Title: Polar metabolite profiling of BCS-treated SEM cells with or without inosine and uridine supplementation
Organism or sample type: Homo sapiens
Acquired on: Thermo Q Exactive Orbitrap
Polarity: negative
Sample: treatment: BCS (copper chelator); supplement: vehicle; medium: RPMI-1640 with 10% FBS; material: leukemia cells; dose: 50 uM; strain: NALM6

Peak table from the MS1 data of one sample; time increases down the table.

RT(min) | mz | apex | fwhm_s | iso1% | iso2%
12.80 | 202.984 | 8.9e4 | 24 | - | -
12.80 | 349.053 | 4.5e4 | 10 | - | -
12.80 | 213.079 | 4.4e4 | 76 | - | -
12.80 | 172.971 | 4.1e4 | 16 | - | -
12.82 | 143.977 | 9.7e5 | 18 | 5 | 4
12.82 | 80.965 | 8.7e5 | 10 | - | -
12.82 | 175.033 | 6.6e4 | 6 | - | -
12.82 | 406.044 | 4.5e4 | 19 | - | -
12.82 | 347.061 | 4.5e4 | 12 | - | -
12.82 | 184.026 | 4.3e4 | 12 | - | -
12.82 | 135.972 | 3.7e4 | 7 | - | -
12.84 | 307.031 | 4.7e5 | 19 | 13 | -
12.84 | 113.979 | 1.2e5 | 17 | - | -
12.84 | 351.021 | 4.4e4 | 11 | - | -
12.84 | 228.999 | 3.5e4 | 8 | - | -
12.86 | 138.021 | 8.5e5 | 47 | - | -
12.86 | 591.085 | 9.7e4 | 23 | - | -
12.86 | 197.997 | 8.2e4 | 30 | - | -
12.86 | 191.009 | 6.4e4 | 14 | - | -
12.86 | 332.063 | 6.1e4 | 13 | - | -
12.86 | 497.078 | 3.8e4 | 22 | - | -
12.88 | 327.857 | 6.4e4 | 13 | - | -
12.88 | 659.093 | 4.6e4 | 11 | - | -
12.88 | 219.042 | 4.2e4 | 25 | - | -
12.88 | 173.959 | 4.1e4 | 14 | - | -
12.88 | 100.012 | 4.0e4 | 19 | - | -
12.88 | 395.046 | 3.6e4 | 7 | - | -
12.90 | 366.040 | 4.6e4 | 18 | - | -
12.92 | 373.022 | 1.9e5 | 16 | - | -
12.92 | 72.993 | 1.6e5 | 24 | - | -
12.92 | 394.938 | 8.1e4 | 66 | - | -
12.92 | 406.031 | 6.1e4 | 33 | - | -
12.92 | 127.009 | 4.9e4 | 7 | - | -
12.92 | 116.961 | 4.7e4 | 53 | - | -
12.92 | 157.027 | 4.3e4 | 31 | - | -
12.94 | 99.009 | 7.8e5 | 263 | - | -
12.94 | 367.052 | 5.4e5 | 68 | - | -
12.94 | 369.959 | 7.5e4 | 12 | - | -
12.94 | 136.966 | 6.3e4 | 25 | - | -
12.94 | 125.997 | 4.7e4 | 13 | - | -
12.94 | 288.975 | 4.2e4 | 18 | - | -
12.94 | 436.082 | 3.7e4 | 6 | - | -
12.94 | 240.999 | 2.8e4 | 8 | - | -
12.96 | 116.984 | 7.4e5 | 19 | - | -
12.96 | 370.955 | 2.2e5 | 19 | - | -
12.96 | 215.001 | 5.4e4 | 8 | - | -
12.96 | 187.099 | 4.4e4 | 31 | - | -
12.96 | 186.989 | 4.3e4 | 32 | - | -
12.96 | 116.008 | 4.3e4 | 12 | - | -
12.96 | 365.975 | 4.1e4 | 96 | - | -
12.98 | 145.016 | 1.7e6 | 8 | 7 | -
12.98 | 365.036 | 2.5e5 | 26 | - | -
12.98 | 389.017 | 1.5e5 | 16 | - | -
12.98 | 291.982 | 6.5e4 | 19 | - | -
12.98 | 221.155 | 4.1e4 | 16 | - | -
13.00 | 521.059 | 3.5e5 | 39 | 22 | -
13.00 | 210.993 | 8.9e4 | 14 | - | -
13.00 | 180.976 | 4.9e4 | 13 | - | -
13.00 | 165.032 | 3.1e4 | 11 | - | -
13.02 | 87.009 | 5.6e5 | 17 | - | -
13.02 | 292.978 | 2.0e5 | 19 | - | -
13.02 | 142.016 | 6.8e4 | 85 | - | -
13.04 | 128.037 | 1.4e6 | 6 | - | -
13.04 | 80.965 | 8.2e5 | 20 | - | -
13.04 | 276.987 | 8.0e4 | 91 | - | -
13.04 | 146.026 | 4.5e4 | 12 | - | -
13.04 | 228.014 | 4.1e4 | 7 | - | -
13.04 | 395.000 | 4.0e4 | 12 | - | -
13.04 | 160.026 | 3.8e4 | 18 | - | -
13.06 | 368.055 | 8.5e4 | 61 | - | -
13.06 | 235.171 | 4.5e4 | 11 | - | -
13.06 | 491.048 | 3.9e4 | 11 | - | -
13.06 | 143.036 | 3.5e4 | 16 | - | -
13.08 | 319.031 | 4.7e5 | 30 | 16 | -
13.08 | 140.984 | 1.0e5 | 16 | - | -
13.08 | 520.062 | 9.2e4 | 36 | - | -
13.08 | 343.031 | 6.9e4 | 20 | - | -
13.08 | 118.006 | 6.6e4 | 57 | - | -
13.10 | 171.031 | 5.2e4 | 74 | - | -
13.10 | 151.041 | 5.2e4 | 23 | - | -
13.10 | 398.957 | 4.8e4 | 57 | - | -
13.10 | 130.016 | 4.6e4 | 33 | - | -
13.10 | 247.010 | 4.2e4 | 10 | - | -
13.10 | 245.039 | 4.0e4 | 12 | - | -
13.10 | 261.966 | 3.1e4 | 8 | - | -
13.12 | 537.053 | 9.3e4 | 19 | - | -
13.12 | 172.063 | 7.8e4 | 14 | - | -
13.12 | 243.051 | 4.6e4 | 19 | - | -
13.12 | 127.042 | 3.5e4 | 23 | - | -
13.14 | 345.058 | 1.0e6 | 17 | 15 | 4
13.14 | 216.052 | 2.8e5 | 13 | - | -
13.14 | 159.529 | 2.5e5 | 12 | - | -
13.14 | 440.011 | 8.7e4 | 11 | - | -
13.14 | 424.037 | 7.9e4 | 13 | - | -
13.14 | 523.075 | 6.8e4 | 18 | - | -
13.14 | 557.081 | 5.3e4 | 25 | - | -
13.14 | 277.020 | 5.0e4 | 14 | - | -
13.14 | 344.050 | 5.0e4 | 13 | - | -
13.14 | 196.062 | 4.5e4 | 16 | - | -
13.14 | 314.006 | 4.4e4 | 10 | - | -
13.14 | 595.993 | 4.1e4 | 12 | - | -
13.14 | 111.030 | 3.9e4 | 52 | - | -
13.14 | 511.075 | 3.6e4 | 16 | - | -
13.14 | 393.048 | 3.3e4 | 12 | - | -
13.16 | 240.052 | 5.9e5 | 13 | 12 | -
13.16 | 373.041 | 2.5e5 | 18 | - | -
13.16 | 418.030 | 1.9e5 | 14 | - | -
13.16 | 277.943 | 1.9e5 | 42 | - | -
13.16 | 284.041 | 9.3e4 | 17 | - | -
13.16 | 505.064 | 7.4e4 | 13 | - | -
13.16 | 502.013 | 6.2e4 | 13 | - | -
13.16 | 461.992 | 5.9e4 | 8 | - | -
13.16 | 293.997 | 5.6e4 | 24 | - | -
13.16 | 389.036 | 3.3e4 | 17 | - | -
13.18 | 342.044 | 3.7e5 | 16 | - | -
13.18 | 209.010 | 1.3e5 | 16 | - | -
13.18 | 364.026 | 1.1e5 | 13 | - | -
13.18 | 146.047 | 1.1e5 | 41 | - | -
13.18 | 387.057 | 9.3e4 | 19 | - | -
13.18 | 239.020 | 8.1e4 | 21 | - | -
13.18 | 663.116 | 5.1e4 | 7 | - | -
13.18 | 367.040 | 4.9e4 | 18 | - | -
13.18 | 467.049 | 4.1e4 | 20 | - | -
13.18 | 138.003 | 3.1e4 | 12 | - | -
13.20 | 128.037 | 1.3e6 | 10 | - | -
13.20 | 419.047 | 5.5e5 | 20 | 19 | -
13.20 | 257.030 | 2.9e5 | 24 | - | -
13.20 | 425.038 | 1.0e5 | 33 | - | -
13.20 | 178.999 | 7.3e4 | 24 | - | -
13.20 | 487.073 | 5.9e4 | 18 | - | -
13.20 | 124.005 | 5.7e4 | 82 | - | -
13.20 | 467.067 | 5.4e4 | 32 | - | -
13.20 | 546.975 | 4.5e4 | 6 | - | -
13.20 | 185.083 | 4.5e4 | 81 | - | -
13.20 | 586.993 | 4.1e4 | 35 | - | -
13.20 | 221.083 | 3.4e4 | 18 | - | -
13.22 | 715.944 | 7.9e4 | 16 | - | -
13.22 | 189.956 | 7.4e4 | 20 | - | -
13.22 | 635.093 | 6.9e4 | 16 | - | -
13.22 | 187.062 | 3.6e4 | 27 | - | -
13.22 | 243.015 | 3.6e4 | 7 | - | -
13.24 | 175.018 | 7.5e4 | 24 | - | -
13.24 | 480.071 | 4.8e4 | 14 | - | -
13.24 | 495.080 | 4.8e4 | 19 | - | -
13.24 | 159.067 | 3.3e4 | 8 | - | -
13.26 | 321.046 | 2.1e5 | 33 | - | -
13.26 | 390.981 | 1.8e5 | 64 | - | -
13.26 | 533.078 | 8.4e4 | 21 | - | -
13.26 | 181.015 | 7.4e4 | 43 | - | -
13.26 | 398.017 | 6.1e4 | 36 | - | -
13.26 | 189.041 | 4.7e4 | 76 | - | -
13.26 | 437.057 | 4.5e4 | 36 | - | -
13.26 | 426.022 | 4.1e4 | 13 | - | -
13.26 | 355.052 | 3.8e4 | 21 | - | -
13.26 | 175.036 | 3.6e4 | 10 | - | -
13.26 | 94.977 | 3.3e4 | 13 | - | -
13.26 | 175.087 | 3.3e4 | 35 | - | -
13.28 | 435.078 | 3.3e5 | 42 | 16 | -
13.28 | 187.959 | 1.8e5 | 21 | - | -
13.28 | 570.998 | 9.3e4 | 47 | - | -
13.28 | 215.020 | 6.0e4 | 68 | - | -
13.28 | 318.047 | 4.6e4 | 25 | - | -
13.30 | 231.948 | 1.5e6 | 20 | 8 | 33
13.30 | 396.970 | 1.6e5 | 30 | - | -
13.30 | 331.844 | 7.6e4 | 23 | - | -
13.30 | 329.846 | 6.9e4 | 24 | - | -
13.30 | 461.057 | 5.8e4 | 43 | - | -
13.30 | 197.997 | 5.0e4 | 29 | - | -
13.30 | 403.052 | 4.0e4 | 44 | - | -
13.30 | 477.052 | 3.5e4 | 30 | - | -
13.32 | 275.041 | 1.0e6 | 22 | 11 | -
13.32 | 228.932 | 5.6e4 | 47 | - | -
13.34 | 431.047 | 9.1e4 | 26 | - | -
13.34 | 336.327 | 4.1e4 | 22 | - | -
13.34 | 242.961 | 3.6e4 | 28 | - | -
13.34 | 195.031 | 3.5e4 | 7 | - | -
13.34 | 341.073 | 2.6e4 | 8 | - | -
13.36 | 210.973 | 1.0e5 | 103 | - | -
13.36 | 351.057 | 5.9e4 | 30 | - | -
13.36 | 143.036 | 4.2e4 | 16 | - | -
13.36 | 200.009 | 4.1e4 | 16 | - | -
13.36 | 346.042 | 4.0e4 | 22 | - | -
13.36 | 308.026 | 3.7e4 | 8 | - | -
13.36 | 217.977 | 3.5e4 | 24 | - | -
13.38 | 258.008 | 4.3e4 | 61 | - | -
13.38 | 194.047 | 3.7e4 | 44 | - | -
13.40 | 227.020 | 2.4e5 | 20 | - | -
13.40 | 153.114 | 1.7e5 | 18 | - | -
13.40 | 261.062 | 5.2e4 | 96 | - | -
13.40 | 146.026 | 4.0e4 | 97 | - | -
13.40 | 329.015 | 3.0e4 | 8 | - | -
13.42 | 128.037 | 1.4e6 | 12 | - | -
13.42 | 89.024 | 7.4e5 | 10 | - | -
13.42 | 313.004 | 5.1e5 | 263 | - | -
13.42 | 145.100 | 2.2e5 | 23 | - | -
13.42 | 197.010 | 1.8e5 | 23 | - | -
13.42 | 273.061 | 9.0e4 | 16 | - | -
13.42 | 291.072 | 8.0e4 | 16 | - | -
13.42 | 158.936 | 6.7e4 | 37 | - | -
13.42 | 124.018 | 3.8e4 | 26 | - | -
